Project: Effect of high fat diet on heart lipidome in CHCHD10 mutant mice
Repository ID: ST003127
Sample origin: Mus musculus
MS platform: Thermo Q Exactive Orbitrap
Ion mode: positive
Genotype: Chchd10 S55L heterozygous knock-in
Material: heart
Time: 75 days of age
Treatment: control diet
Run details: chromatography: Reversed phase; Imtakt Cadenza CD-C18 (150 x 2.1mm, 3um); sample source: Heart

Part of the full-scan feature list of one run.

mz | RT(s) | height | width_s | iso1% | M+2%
611.5395 | 1177 | 2.0e6 | 8 | 53 | -
705.5507 | 1177 | 1.4e6 | 7 | - | -
561.5242 | 1177 | 1.3e6 | 6 | - | -
799.6034 | 1179 | 3.3e6 | 9 | 101 | -
473.3980 | 1179 | 2.5e6 | 14 | - | -
1193.4124 | 1179 | 2.2e6 | 7 | - | -
789.1997 | 1179 | 2.0e6 | 10 | - | -
491.4280 | 1180 | 1.0e6 | 10 | - | -
827.5737 | 1184 | 3.6e6 | 25 | - | -
844.6057 | 1185 | 2.9e6 | 13 | 78 | -
781.6237 | 1186 | 2.9e6 | 16 | 68 | -
655.5644 | 1187 | 2.7e6 | 8 | - | -
819.5665 | 1188 | 2.0e6 | 10 | - | -
828.5733 | 1188 | 1.3e6 | 6 | - | -
823.6385 | 1189 | 2.3e6 | 20 | - | -
781.5891 | 1190 | 5.2e6 | 8 | 28 | -
834.5977 | 1190 | 3.8e6 | 36 | - | -
734.6033 | 1190 | 1.7e6 | 8 | 65 | -
791.5809 | 1190 | 1.0e6 | 8 | 35 | -
731.6067 | 1190 | 1.0e6 | 22 | - | -
791.5690 | 1190 | 6.1e5 | 7 | - | -
818.5610 | 1192 | 3.9e6 | 9 | - | -
767.5778 | 1192 | 1.8e6 | 9 | - | -
735.5720 | 1192 | 1.7e6 | 19 | - | -
313.2730 | 1192 | 1.5e6 | 9 | - | -
656.5685 | 1192 | 1.3e6 | 9 | - | -
629.5494 | 1192 | 1.2e6 | 8 | - | -
833.6500 | 1193 | 4.6e6 | 16 | 54 | -
823.6034 | 1193 | 2.5e6 | 23 | - | -
663.4946 | 1193 | 2.4e6 | 10 | - | -
641.5133 | 1193 | 1.5e6 | 9 | 48 | -
721.5921 | 1193 | 8.4e5 | 27 | - | -
960.7679 | 1193 | 7.2e5 | 5 | - | -
559.5165 | 1194 | 5.2e6 | 10 | 38 | -
1074.0618 | 1194 | 4.0e6 | 7 | 82 | 27
610.6240 | 1194 | 3.6e6 | 10 | 51 | 8
822.6344 | 1194 | 3.1e6 | 20 | - | -
750.5379 | 1194 | 2.8e6 | 9 | 45 | -
916.7443 | 1194 | 2.6e6 | 9 | 60 | -
575.4902 | 1194 | 2.3e6 | 8 | 30 | -
282.2787 | 1194 | 1.9e6 | 9 | - | -
806.5664 | 1194 | 6.4e5 | 28 | - | -
281.2946 | 1194 | 6.1e5 | 7 | - | -
552.5344 | 1194 | 4.6e5 | 9 | - | -
852.5858 | 1195 | 3.2e6 | 13 | 57 | -
1097.0460 | 1195 | 1.4e6 | 6 | - | -
766.5357 | 1195 | 1.3e6 | 10 | 49 | -
595.5875 | 1195 | 1.1e6 | 9 | - | -
868.6049 | 1195 | 8.6e5 | 10 | 53 | -
846.6340 | 1195 | 8.5e5 | 12 | 70 | -
534.5244 | 1195 | 7.1e5 | 9 | - | -
581.5722 | 1196 | 2.0e6 | 9 | 36 | -
596.6090 | 1196 | 1.5e6 | 10 | 45 | -
689.5094 | 1196 | 1.4e6 | 12 | 55 | -
664.4988 | 1196 | 1.1e6 | 9 | 36 | -
679.4694 | 1196 | 9.3e5 | 12 | - | -
582.5938 | 1196 | 7.6e5 | 7 | 29 | -
692.6407 | 1196 | 7.5e5 | 7 | - | -
537.3949 | 1196 | 7.3e5 | 10 | - | -
667.5286 | 1196 | 6.1e5 | 6 | - | -
872.6842 | 1196 | 6.0e5 | 9 | - | -
851.6703 | 1196 | 5.9e5 | 9 | - | -
748.6121 | 1196 | 5.1e5 | 12 | - | -
852.6457 | 1197 | 4.3e6 | 12 | 55 | 18
876.6443 | 1197 | 1.1e6 | 10 | 70 | -
705.4855 | 1197 | 8.9e5 | 7 | 36 | -
921.5906 | 1197 | 7.3e5 | 8 | 68 | -
584.5606 | 1197 | 5.8e5 | 9 | - | -
794.6864 | 1197 | 4.3e5 | 8 | - | -
870.6180 | 1197 | 4.3e5 | 13 | - | -
748.5253 | 1197 | 4.3e5 | 8 | - | -
611.1844 | 1197 | 3.9e5 | 13 | - | -
804.5885 | 1198 | 3.1e6 | 10 | 62 | -
835.6019 | 1198 | 2.1e6 | 35 | - | -
895.5731 | 1198 | 9.1e5 | 10 | - | -
878.5848 | 1198 | 4.9e5 | 6 | - | -
769.5876 | 1198 | 3.0e5 | 10 | - | -
826.6272 | 1200 | 3.8e6 | 13 | - | -
844.6439 | 1200 | 3.2e6 | 12 | 67 | -
774.5977 | 1200 | 3.2e6 | 37 | 46 | -
796.6183 | 1200 | 1.3e6 | 17 | - | -
774.5428 | 1200 | 9.4e5 | 17 | - | -
751.5616 | 1200 | 8.7e5 | 65 | - | -
783.5725 | 1200 | 7.7e5 | 23 | - | -
830.5640 | 1200 | 6.2e5 | 6 | - | -
819.6451 | 1200 | 6.2e5 | 15 | - | -
837.6827 | 1200 | 5.8e5 | 13 | - | -
798.5376 | 1200 | 5.8e5 | 12 | - | -
622.5398 | 1200 | 5.6e5 | 9 | - | -
603.5343 | 1200 | 3.8e5 | 15 | - | -
943.7192 | 1200 | 3.6e5 | 7 | - | -
732.5503 | 1200 | 3.0e5 | 16 | - | -
800.5550 | 1201 | 5.3e6 | 7 | 52 | 19
1177.7790 | 1201 | 6.8e5 | 7 | 79 | -
704.5937 | 1201 | 5.7e5 | 10 | 58 | -
822.5375 | 1201 | 4.5e5 | 7 | - | -
731.5765 | 1202 | 2.1e6 | 10 | 24 | -
742.5359 | 1202 | 1.8e6 | 9 | 45 | -
1025.7357 | 1202 | 6.1e5 | 7 | 66 | -
578.5506 | 1202 | 5.9e5 | 10 | - | -
560.5399 | 1202 | 4.5e5 | 9 | - | -
491.4288 | 1202 | 3.3e5 | 16 | - | -
817.5301 | 1202 | 2.9e5 | 5 | - | -
609.5273 | 1202 | 2.4e5 | 9 | - | -
874.6671 | 1203 | 2.3e6 | 10 | 54 | -
1155.7997 | 1203 | 2.1e6 | 10 | 89 | 49
890.6620 | 1203 | 1.4e6 | 10 | 78 | -
540.5340 | 1203 | 9.7e5 | 7 | 50 | -
794.6091 | 1203 | 9.1e5 | 19 | - | -
710.5694 | 1203 | 7.3e5 | 14 | - | -
792.5885 | 1203 | 4.9e5 | 19 | - | -
769.6212 | 1203 | 3.3e5 | 7 | - | -
722.5914 | 1203 | 2.5e5 | 6 | - | -
579.5339 | 1204 | 6.5e5 | 9 | 58 | -
1180.7757 | 1204 | 4.5e5 | 20 | 83 | -
757.6219 | 1204 | 4.1e5 | 9 | - | -
736.5431 | 1204 | 3.1e5 | 14 | - | -
599.5032 | 1205 | 1.1e6 | 22 | - | -
834.6746 | 1205 | 5.4e5 | 5 | - | -
637.5567 | 1205 | 3.5e5 | 8 | - | -
806.5087 | 1205 | 3.0e5 | 14 | - | -
784.5248 | 1207 | 4.0e6 | 12 | 56 | 21
822.5991 | 1207 | 3.6e6 | 14 | - | -
847.6897 | 1207 | 2.3e6 | 9 | 46 | 10
793.6127 | 1207 | 1.2e6 | 15 | - | -
833.6704 | 1207 | 4.9e5 | 7 | - | -
745.6212 | 1207 | 3.8e5 | 16 | - | -
337.2730 | 1208 | 9.3e5 | 13 | - | -
1134.7874 | 1208 | 6.7e5 | 10 | 53 | -
830.5191 | 1208 | 5.4e5 | 9 | 48 | -
711.5735 | 1208 | 4.3e5 | 16 | - | -
786.5608 | 1208 | 2.4e5 | 10 | - | -
767.5787 | 1209 | 1.1e6 | 10 | - | -
878.6603 | 1210 | 1.0e6 | 16 | 48 | -
791.5379 | 1210 | 7.9e5 | 22 | - | -
853.6804 | 1210 | 6.5e5 | 6 | - | -
932.7019 | 1210 | 5.3e5 | 9 | 59 | -
551.5510 | 1210 | 3.9e5 | 8 | - | -
670.5611 | 1211 | 6.6e5 | 13 | - | -
819.5684 | 1211 | 6.3e5 | 9 | - | -
728.5983 | 1211 | 3.6e5 | 10 | - | -
872.7163 | 1212 | 1.5e6 | 10 | 57 | -
716.5574 | 1212 | 1.2e6 | 9 | 47 | -
783.6315 | 1212 | 1.2e6 | 7 | 37 | -
799.6042 | 1212 | 9.7e5 | 14 | - | -
1130.7509 | 1212 | 5.5e5 | 7 | 52 | -
848.6126 | 1212 | 4.8e5 | 21 | 40 | -
1163.7496 | 1212 | 4.6e5 | 23 | 91 | -
700.5690 | 1212 | 4.2e5 | 19 | 40 | -
610.6250 | 1212 | 3.0e5 | 6 | - | -
862.6287 | 1214 | 3.8e6 | 9 | 51 | -
558.5088 | 1214 | 2.2e6 | 8 | 46 | -
823.6412 | 1214 | 8.8e5 | 9 | - | -
1108.7700 | 1214 | 6.9e5 | 8 | 69 | -
579.4379 | 1214 | 6.4e5 | 8 | 50 | -
833.6502 | 1214 | 5.5e5 | 5 | 46 | -
536.1649 | 1214 | 3.8e5 | 14 | - | -
829.6781 | 1214 | 3.4e5 | 7 | - | -
845.6092 | 1214 | 3.1e5 | 12 | - | -
663.4968 | 1214 | 2.9e5 | 6 | - | -
805.6777 | 1215 | 3.4e6 | 10 | 58 | 15
655.4693 | 1215 | 2.9e6 | 8 | 44 | 12
814.6838 | 1215 | 2.9e6 | 12 | 37 | -
617.5136 | 1215 | 2.9e6 | 8 | 50 | 15
563.4641 | 1215 | 1.9e6 | 9 | 37 | -
738.6228 | 1215 | 1.8e6 | 9 | 52 | -
523.4717 | 1215 | 1.5e6 | 10 | 45 | -
840.5811 | 1215 | 1.0e6 | 7 | - | -
888.6454 | 1215 | 6.3e5 | 8 | - | -
835.6645 | 1215 | 4.7e5 | 10 | 35 | -
600.5064 | 1215 | 4.4e5 | 8 | - | -
563.5507 | 1215 | 4.2e5 | 15 | - | -
627.5336 | 1215 | 3.9e5 | 20 | - | -
878.6012 | 1215 | 3.4e5 | 8 | - | -
860.6143 | 1215 | 2.7e5 | 12 | - | -
820.6185 | 1215 | 2.3e5 | 8 | - | -
681.4844 | 1216 | 3.3e6 | 12 | 37 | 18
285.2418 | 1216 | 1.4e6 | 9 | 22 | 21
532.4108 | 1216 | 9.3e5 | 42 | - | -
361.2731 | 1216 | 7.0e5 | 8 | - | -
831.6526 | 1216 | 6.5e5 | 21 | - | -
870.6200 | 1216 | 3.3e5 | 14 | - | -
640.6605 | 1216 | 2.8e5 | 9 | - | -
383.3303 | 1216 | 2.7e5 | 24 | - | -
643.5286 | 1217 | 2.8e6 | 9 | 41 | 10
605.4535 | 1217 | 2.8e6 | 11 | 45 | 11
808.6656 | 1217 | 1.1e6 | 12 | 63 | -
794.6411 | 1217 | 7.6e5 | 13 | - | -
625.5187 | 1217 | 6.1e5 | 9 | 52 | -
1006.8118 | 1217 | 5.3e5 | 8 | 45 | -
816.5502 | 1217 | 5.3e5 | 22 | - | -
708.5056 | 1217 | 3.5e5 | 16 | - | -
860.6853 | 1217 | 3.0e5 | 9 | - | -
1155.9700 | 1217 | 3.0e5 | 9 | - | -
696.5760 | 1217 | 2.7e5 | 12 | - | -
825.6838 | 1218 | 4.3e6 | 9 | 60 | 14
830.6042 | 1218 | 3.2e6 | 9 | 63 | 20
691.5258 | 1218 | 1.3e6 | 16 | 49 | -
567.4974 | 1218 | 8.7e5 | 9 | 51 | -
852.5862 | 1218 | 6.0e5 | 11 | 68 | -
